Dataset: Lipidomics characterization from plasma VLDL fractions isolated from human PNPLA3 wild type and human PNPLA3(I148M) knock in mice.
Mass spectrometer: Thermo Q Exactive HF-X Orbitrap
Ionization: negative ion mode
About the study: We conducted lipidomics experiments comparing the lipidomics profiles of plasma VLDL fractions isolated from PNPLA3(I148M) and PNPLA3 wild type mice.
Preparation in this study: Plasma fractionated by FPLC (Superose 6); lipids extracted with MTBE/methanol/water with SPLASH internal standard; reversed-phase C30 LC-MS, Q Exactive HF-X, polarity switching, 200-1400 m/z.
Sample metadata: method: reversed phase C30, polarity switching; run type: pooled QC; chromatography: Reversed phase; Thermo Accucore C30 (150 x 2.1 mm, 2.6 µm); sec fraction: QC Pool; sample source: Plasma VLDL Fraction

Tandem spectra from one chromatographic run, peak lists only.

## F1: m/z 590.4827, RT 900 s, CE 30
53.9542;67.58
61.9873;100.00
63.9176;68.99
79.9228;67.14
134.0370;66.41
162.1130;73.93
381.1491;80.13
403.0850;76.46

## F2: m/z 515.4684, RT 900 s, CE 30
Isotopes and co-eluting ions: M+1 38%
53.9217;14.09
57.9588;13.37
58.9318;14.11
113.8918;13.67
212.8415;100.00
254.1131;13.37
431.1160;14.33
453.5466;15.99

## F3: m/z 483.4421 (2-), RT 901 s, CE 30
74.6964;4.05
75.0077;4.09
75.1938;4.29
85.2651;4.10
87.7531;4.43
91.0209;4.36
139.9267;3.80
163.0139;4.16
170.6432;3.82
196.3505;3.89
264.5124;4.20
273.5897;4.79
285.3505;4.24
302.6022;18.33
374.7303;3.92
467.3944;5.36
483.4416;100.00
554.0204;4.24
602.8436;5.32
732.8929;4.62
739.8696;4.09
756.6708;5.11

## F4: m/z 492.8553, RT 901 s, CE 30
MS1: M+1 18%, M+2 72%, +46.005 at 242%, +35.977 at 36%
50.9893;82.23
57.0382;90.53
64.0927;87.50
201.9510;100.00
214.7504;90.28
266.0612;82.37
280.8028;98.97
490.9315;82.81

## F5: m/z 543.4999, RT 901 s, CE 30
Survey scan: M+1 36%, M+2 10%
75.9774;8.99
122.8492;8.17
148.0620;7.77
158.1957;7.10
169.9465;8.11
176.0187;8.34
189.8351;9.25
210.9904;13.45
211.0020;100.00
286.6844;9.96
313.8027;8.94
366.4026;9.96
398.0089;8.71
500.3618;8.54

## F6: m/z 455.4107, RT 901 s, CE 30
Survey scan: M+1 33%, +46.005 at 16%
72.9921;7.90
92.9015;7.03
162.1144;8.23
240.9440;7.35
260.7691;7.64
302.7766;6.56
455.4100;100.00

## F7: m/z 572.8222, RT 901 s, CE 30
61.9872;83.01
80.0381;87.11
145.9005;81.10
407.8820;82.86
427.3091;97.95
446.9318;88.18
453.3344;99.56
454.8215;86.33
470.1700;100.00

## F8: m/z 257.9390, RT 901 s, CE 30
82.9173;1.89
89.8933;1.70
97.0499;1.77
128.0091;21.00
171.9556;3.12
257.9389;100.00

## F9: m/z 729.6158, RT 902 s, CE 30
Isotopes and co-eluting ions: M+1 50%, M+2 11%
55.9941;61.72
72.0442;59.38
91.8867;65.53
92.9561;66.21
112.9844;76.46
269.1655;63.77
270.9311;60.21
299.3325;81.35
512.7088;67.63
652.4058;85.11
671.4145;68.60
683.6100;100.00

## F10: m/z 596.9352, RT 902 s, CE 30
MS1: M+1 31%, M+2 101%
61.9799;59.47
74.0051;54.15
115.9198;100.00
144.1347;65.62
158.9749;94.19
160.2087;50.39
184.7952;52.93
370.2197;56.84
411.7785;62.45
429.3052;56.01

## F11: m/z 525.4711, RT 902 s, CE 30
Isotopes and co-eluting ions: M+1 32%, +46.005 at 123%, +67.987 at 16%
51.0222;17.15
58.0479;17.44
62.9976;16.63
91.0211;59.42
148.9600;20.18
203.0346;18.01
307.2514;19.41
350.9349;18.43
509.4385;100.00

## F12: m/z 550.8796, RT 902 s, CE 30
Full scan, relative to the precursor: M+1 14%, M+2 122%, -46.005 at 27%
59.0127;100.00
105.0758;54.79
158.1313;60.40
187.7759;59.33
221.0550;59.28
232.7932;60.94
275.2461;62.79
377.1680;56.40
385.6541;64.50
512.7234;71.24
513.8017;62.30

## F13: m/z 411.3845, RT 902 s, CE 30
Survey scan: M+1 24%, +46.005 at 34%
55.9085;6.52
59.0128;25.32
77.0047;5.65
83.0645;5.79
109.9288;5.31
110.9260;5.65
139.0275;6.94
254.9223;6.56
365.3790;15.22
381.3751;17.44
411.3844;100.00

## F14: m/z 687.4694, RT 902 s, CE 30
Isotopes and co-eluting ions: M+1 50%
100.0664;9.99
100.9325;9.79
112.9847;11.85
115.9197;19.49
172.9260;8.67
178.0371;8.26
208.0311;9.18
210.8897;100.00
210.9016;15.99
265.9262;8.83
266.2637;8.60
417.4014;9.67
564.9528;10.26

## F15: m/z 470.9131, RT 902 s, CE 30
52.9402;65.86
93.0168;100.00
131.9541;73.50
155.9018;75.97
196.8257;72.73
258.2740;73.08
356.3759;67.58

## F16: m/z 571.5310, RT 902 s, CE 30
56.9090;96.24
222.0270;99.07
237.0041;86.28
254.9598;100.00
559.4434;96.68

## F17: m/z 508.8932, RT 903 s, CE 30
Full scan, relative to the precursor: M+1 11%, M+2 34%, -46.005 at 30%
52.9921;12.37
59.0127;100.00
97.9232;11.51
142.9284;10.61
266.8180;11.53
360.0478;12.94
479.4826;43.43

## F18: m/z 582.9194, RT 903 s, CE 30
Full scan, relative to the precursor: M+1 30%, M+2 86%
91.0209;65.04
93.0167;35.28
96.0130;31.71
100.9324;39.38
104.9916;35.77
115.9196;100.00
158.9745;95.41
501.3839;33.50
507.6879;37.82
509.7562;34.30
576.9608;41.67

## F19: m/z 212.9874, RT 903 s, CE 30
86.9885;3.78
100.9299;3.78
112.9847;11.07
118.9231;59.72
128.0092;100.00
133.0972;4.37
166.0925;4.77
166.9930;6.54
168.9887;45.90
181.9830;3.96
198.2426;4.43

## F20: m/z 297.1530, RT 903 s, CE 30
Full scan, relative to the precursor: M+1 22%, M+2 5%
87.9121;1.02
127.0970;1.16
131.8460;0.95
149.0085;1.18
162.8391;1.09
211.0101;9.97
211.0229;2.54
256.9322;1.12
281.0155;1.56
297.1529;100.00

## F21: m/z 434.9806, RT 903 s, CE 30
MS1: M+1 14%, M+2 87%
51.9315;7.40
53.4172;6.61
54.4493;6.36
57.8605;8.47
59.6735;7.15
62.3410;8.01
78.3590;6.91
79.6211;6.20
85.3643;7.60
100.5949;7.93
152.3048;8.06
210.4962;18.12
210.5081;100.00
302.6027;27.17
367.0575;7.49

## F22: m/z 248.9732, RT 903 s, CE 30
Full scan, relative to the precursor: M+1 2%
112.9846;1.83
248.9731;100.00

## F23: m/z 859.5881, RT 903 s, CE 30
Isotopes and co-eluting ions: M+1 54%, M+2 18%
66.0819;7.81
99.9419;7.17
100.9325;61.38
115.9197;100.00
158.9746;65.19
248.7189;7.79
279.2340;12.59
287.7462;8.56
684.0936;8.96
712.8860;7.86
744.0793;8.83

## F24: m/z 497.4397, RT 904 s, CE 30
57.9794;12.23
59.0127;16.74
61.9288;12.23
69.9852;10.97
72.9528;14.00
88.8685;12.87
91.0210;71.63
93.0001;17.90
173.8085;12.61
255.2807;12.31
275.7995;13.77
293.1970;14.60
302.6920;14.84
481.4082;100.00

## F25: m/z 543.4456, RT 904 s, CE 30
51.6885;25.68
64.0918;26.46
64.2212;23.06
70.8157;24.21
83.3256;25.54
109.6781;23.01
111.7568;26.27
123.3103;26.83
135.1478;27.25
159.7201;22.55
189.7609;27.54
210.5020;25.12
214.5695;100.00
214.5815;55.62
215.6340;28.22
299.4894;24.61
301.7001;30.83
302.5948;33.72
304.5811;26.98

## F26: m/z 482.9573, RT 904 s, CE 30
59.0128;100.00
60.9284;19.29
80.0885;18.35
91.0210;22.90
126.9272;19.72
145.8375;19.92
168.0031;19.07
212.1398;88.29
212.1529;92.30
260.3027;22.37
278.2478;21.07
452.4572;44.74
467.3909;33.20

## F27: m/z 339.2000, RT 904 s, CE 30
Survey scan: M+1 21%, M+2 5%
71.8921;2.52
197.0795;2.58
198.1754;2.67
261.2252;2.92
304.9601;2.62
339.2000;100.00

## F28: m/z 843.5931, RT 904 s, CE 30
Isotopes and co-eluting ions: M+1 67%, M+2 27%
58.9416;9.66
78.9580;12.27
100.9326;77.20
115.9198;100.00
157.8417;9.38
158.9746;79.39
168.0426;37.89
183.0209;9.36
238.8382;11.75
516.5574;11.27
519.7985;11.39
543.1963;11.18
694.6950;12.04
699.3895;14.88
757.1382;11.04
783.6383;14.86

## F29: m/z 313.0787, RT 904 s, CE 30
50.0303;4.66
64.0872;6.52
74.9898;4.38
91.0210;100.00
93.0558;4.62
93.9691;5.12
145.0272;4.72
210.9619;7.71
210.9722;61.57
226.7760;4.95

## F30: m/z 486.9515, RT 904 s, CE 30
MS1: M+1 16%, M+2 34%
171.8727;12.44
210.9824;100.00
210.9956;70.90
237.1730;18.13
272.2291;14.10
298.9474;14.28
426.2811;13.57

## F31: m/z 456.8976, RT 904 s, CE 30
93.0166;100.00
139.0616;67.61
146.8731;63.27
189.7749;57.30
190.1053;55.20
204.0217;59.58
252.0070;73.15
278.0465;55.58
343.8234;63.14
373.2785;65.76
402.1319;65.29
438.1751;59.92

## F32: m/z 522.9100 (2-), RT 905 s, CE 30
79.1774;20.55
162.0909;20.93
168.2033;22.41
171.6948;21.80
172.5584;23.24
181.2725;21.09
187.4376;20.95
199.4714;20.43
214.5699;100.00
228.7209;18.34
232.6328;19.61
241.3061;19.15
250.4777;19.50
257.1852;20.10
302.5909;27.75
302.6074;22.27
479.4825;31.99
493.4973;53.18
540.1188;26.63
552.9006;21.22
937.0887;27.90
949.0149;21.92

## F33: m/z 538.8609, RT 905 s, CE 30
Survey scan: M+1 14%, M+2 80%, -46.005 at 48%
57.9550;11.11
59.0128;35.52
63.0315;12.24
91.0211;11.68
95.8641;9.78
126.1509;10.16
188.7955;11.04
192.1273;11.16
210.2482;100.00
210.2610;72.95
247.0527;12.12
288.9151;11.25
467.8336;11.53

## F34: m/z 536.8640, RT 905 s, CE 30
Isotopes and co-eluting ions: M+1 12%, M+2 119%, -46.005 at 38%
59.0127;100.00
180.9483;39.55
197.9889;38.57
228.8971;39.60
314.9186;38.04
457.9638;41.72
463.4919;41.58

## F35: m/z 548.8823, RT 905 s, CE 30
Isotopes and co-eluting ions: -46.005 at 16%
91.9052;71.58
102.0147;77.78
161.9880;74.12
331.2346;84.86
338.2987;100.00
481.4634;97.17
491.4595;87.99

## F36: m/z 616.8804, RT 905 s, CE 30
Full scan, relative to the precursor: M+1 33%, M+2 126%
83.9709;61.72
100.9326;98.14
115.9196;100.00
120.8734;56.01
190.0362;64.11
205.9574;56.25
362.4208;62.84
394.0296;73.34
399.1149;56.64
529.0585;63.28
538.3973;60.99

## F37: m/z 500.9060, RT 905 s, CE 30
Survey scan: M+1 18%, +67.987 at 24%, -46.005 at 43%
90.9438;30.64
93.0168;100.00
141.9536;29.20
195.9979;31.64
324.3152;32.30

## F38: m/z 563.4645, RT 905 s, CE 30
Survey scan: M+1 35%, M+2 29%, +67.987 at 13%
59.9901;8.99
88.9236;7.61
210.8315;100.00
463.5282;8.22
534.3290;8.55

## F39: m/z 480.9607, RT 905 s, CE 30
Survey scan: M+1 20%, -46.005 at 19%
59.0127;100.00
75.0648;3.15
143.9297;3.86
292.2552;3.45
300.1345;3.66
381.1841;4.37
409.3099;6.48
410.9851;3.15
450.7832;3.66
451.4525;32.32

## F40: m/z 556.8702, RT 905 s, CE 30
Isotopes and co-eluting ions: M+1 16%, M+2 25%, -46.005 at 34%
55.0212;35.96
73.9896;35.16
82.0323;43.03
93.0167;100.00
539.2708;42.15

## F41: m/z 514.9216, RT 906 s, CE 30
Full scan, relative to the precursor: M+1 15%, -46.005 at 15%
51.0410;8.22
52.0483;9.42
52.9138;7.75
85.0347;8.02
154.8954;8.58
210.2241;100.00
210.2368;48.29
211.9102;9.86
294.9365;9.54
429.6682;8.67
490.0222;8.87

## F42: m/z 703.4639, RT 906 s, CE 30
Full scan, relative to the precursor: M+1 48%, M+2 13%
59.9308;49.85
113.0362;47.85
115.0152;52.78
115.9196;100.00
158.9749;72.85
286.8990;46.04
325.8941;47.78
424.8592;57.71
460.4482;53.61
486.8521;48.71

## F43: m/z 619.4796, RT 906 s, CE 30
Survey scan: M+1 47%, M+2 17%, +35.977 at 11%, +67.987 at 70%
60.0254;79.54
107.0014;89.60
186.9303;78.17
259.7103;84.62
261.2679;88.33
446.3060;91.89
546.8582;95.21
549.0448;100.00

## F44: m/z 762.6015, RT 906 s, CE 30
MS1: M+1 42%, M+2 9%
61.9873;100.00
184.9338;4.20
203.9894;4.16
484.1520;4.44

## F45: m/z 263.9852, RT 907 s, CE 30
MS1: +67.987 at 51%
60.9554;4.17
75.0749;3.90
128.0092;100.00
169.9123;4.43
195.9838;5.58

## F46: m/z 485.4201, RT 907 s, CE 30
93.0167;42.82
129.9152;11.81
254.1150;14.31
275.9601;12.68
362.6654;14.42
465.4134;15.54
485.4210;100.00

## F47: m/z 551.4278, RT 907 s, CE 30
53.0295;25.41
59.0127;100.00
81.0914;25.38
132.1114;22.90
192.9709;24.21
261.0365;22.47
353.9681;27.98
353.9931;22.02
389.0428;25.29
397.6963;24.98
420.0851;25.62
438.0934;25.59
473.7391;22.74
483.4391;23.73
507.5155;27.14
514.1538;22.73
521.5338;42.35

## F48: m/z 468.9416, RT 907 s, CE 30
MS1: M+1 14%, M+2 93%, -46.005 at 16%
57.0648;47.22
59.0127;100.00
125.8708;39.73
131.0706;38.74
314.7410;40.40
340.1475;41.74
373.8051;40.17
391.7581;45.53
399.3341;46.30
438.4395;81.30
446.4773;62.13

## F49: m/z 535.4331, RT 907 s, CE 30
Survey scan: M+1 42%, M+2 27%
53.0621;45.68
56.8915;48.24
61.9873;71.44
180.9818;45.90
215.8830;53.61
269.1043;51.07
296.8473;48.46
314.3002;52.44
406.0117;55.03
435.7139;60.21
446.5194;46.68
467.4464;100.00

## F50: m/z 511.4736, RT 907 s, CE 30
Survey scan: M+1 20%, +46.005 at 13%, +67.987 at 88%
91.0211;12.25
156.8703;7.58
210.7699;100.00
294.8066;8.20
441.1948;8.14
461.3222;7.87
495.4240;20.19
511.4732;47.51

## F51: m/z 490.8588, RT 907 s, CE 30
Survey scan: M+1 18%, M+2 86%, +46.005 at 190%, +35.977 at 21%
65.0463;7.90
99.9916;8.01
102.0915;6.98
151.8959;7.71
198.2224;8.18
210.8805;100.00
223.1307;8.68
225.0210;7.99
233.2716;8.47
250.9958;7.58
291.7405;7.59
404.9522;7.71

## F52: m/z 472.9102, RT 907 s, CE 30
64.0921;92.36
86.0214;85.72
86.0479;100.00
89.9544;83.96
107.9225;93.71
210.8567;98.35

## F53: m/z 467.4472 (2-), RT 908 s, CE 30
68.4899;1.54
68.8754;1.89
87.0440;5.17
91.8235;1.59
101.4554;1.66
105.5429;1.82
135.7243;1.80
210.4575;17.09
210.4703;9.05
265.4039;1.69
302.6050;6.54
305.7283;1.90
390.0736;2.00
395.3893;3.67
421.4424;3.84
423.4206;26.00
437.4356;26.71
467.4466;100.00
630.0542;1.85
633.3802;2.14
802.8273;2.26
815.3283;1.95

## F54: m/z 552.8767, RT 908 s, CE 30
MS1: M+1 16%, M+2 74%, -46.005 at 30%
83.9123;9.54
91.0212;17.82
127.1534;10.63
145.1051;10.49
196.9196;11.98
210.8741;28.27
210.8861;100.00
364.2199;10.77
518.7576;9.91
537.4705;22.51

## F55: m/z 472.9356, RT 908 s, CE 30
250.7635;100.00
280.0130;89.10

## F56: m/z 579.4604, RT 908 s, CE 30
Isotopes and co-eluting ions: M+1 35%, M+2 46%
59.0128;100.00
113.0358;47.22
121.0641;47.38
128.8937;45.13
189.2367;51.10
259.2944;47.44
381.2842;78.69
515.5500;45.46
575.4091;47.77

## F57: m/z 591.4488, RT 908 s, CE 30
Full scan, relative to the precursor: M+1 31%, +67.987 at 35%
54.9017;74.66
66.9238;67.68
92.9968;100.00
92.9999;80.71
184.8093;84.72
239.1536;73.63
240.0228;79.54
260.9891;75.93
470.6694;92.97

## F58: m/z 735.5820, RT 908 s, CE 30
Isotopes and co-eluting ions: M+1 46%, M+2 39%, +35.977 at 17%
53.9043;85.64
174.1869;87.79
321.0670;79.69
339.2300;100.00
377.2830;92.82
458.8633;93.70
710.7346;88.28

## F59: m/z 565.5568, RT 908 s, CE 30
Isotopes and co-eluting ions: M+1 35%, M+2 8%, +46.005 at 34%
59.0127;100.00
63.0301;21.80
90.8665;18.58
224.8071;21.42
481.4056;27.61
535.5475;27.93
565.5574;66.99

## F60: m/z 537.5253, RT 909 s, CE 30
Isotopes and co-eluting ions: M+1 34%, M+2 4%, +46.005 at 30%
59.0128;100.00
84.0490;9.92
210.9511;11.49
212.8390;11.98
213.0993;85.30
230.9789;11.01
298.0207;12.01
310.1217;11.85
507.5134;38.48
537.5251;79.35

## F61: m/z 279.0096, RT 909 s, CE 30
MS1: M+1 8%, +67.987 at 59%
93.9611;2.96
100.8864;2.41
111.9776;2.92
128.0092;100.00
146.9657;2.81
220.0468;3.36
232.9244;6.02

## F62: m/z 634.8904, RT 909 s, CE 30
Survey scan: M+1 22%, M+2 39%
53.9100;23.79
59.0583;25.54
61.9873;100.00
100.9326;56.59
115.9197;66.80
155.0414;24.80
205.1893;31.74
303.0981;33.76
322.2022;27.78

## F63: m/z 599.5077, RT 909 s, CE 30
91.0206;89.79
116.9275;93.51
394.4662;100.00
399.3673;96.58
514.4834;90.33
